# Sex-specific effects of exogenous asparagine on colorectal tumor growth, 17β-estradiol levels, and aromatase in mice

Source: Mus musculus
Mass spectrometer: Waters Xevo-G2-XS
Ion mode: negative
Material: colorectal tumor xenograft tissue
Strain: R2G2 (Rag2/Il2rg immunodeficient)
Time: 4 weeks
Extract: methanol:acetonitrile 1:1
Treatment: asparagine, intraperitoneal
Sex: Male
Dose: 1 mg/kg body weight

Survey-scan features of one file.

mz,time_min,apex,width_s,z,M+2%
738.500,11.45,8.2e2,8,-,-
255.232,11.48,2.4e3,4,1,-
281.247,11.48,3.0e3,13,-,-
266.148,11.48,9.5e2,35,-,-
725.992,11.49,1.7e3,28,-,-
255.229,11.49,2.9e3,9,1,-
701.490,11.49,1.4e3,11,-,-
233.151,11.53,9.9e2,11,-,-
441.250,11.56,9.3e2,28,-,-
266.151,11.57,8.6e2,3,-,-
255.232,11.58,2.1e3,3,-,-
724.483,11.58,8.3e2,16,-,-
231.940,11.60,1.3e3,11,-,-
701.494,11.60,1.1e3,6,-,-
727.502,11.63,9.0e2,14,-,-
231.940,11.63,1.6e3,6,-,-
441.255,11.66,7.8e2,3,-,-
279.232,11.66,1.4e3,33,-,-
712.984,11.66,9.7e2,18,2,-
281.247,11.67,3.0e3,9,1,-
231.943,11.71,1.6e3,5,-,-
255.229,11.72,2.8e3,9,-,-
701.494,11.73,1.1e3,4,-,-
726.996,11.73,1.1e3,4,-,-
233.151,11.75,9.7e2,2,-,-
417.871,11.79,8.0e2,15,-,-
727.006,11.79,9.2e2,2,-,-
231.940,11.81,1.5e3,8,-,-
233.151,11.81,8.8e2,3,-,-
727.000,11.83,9.7e2,10,-,-
279.229,11.84,1.3e3,4,-,-
255.229,11.86,3.0e3,5,-,-
231.943,11.88,1.6e3,4,-,-
233.154,11.92,7.8e2,4,-,-
255.232,11.92,2.8e3,9,-,-
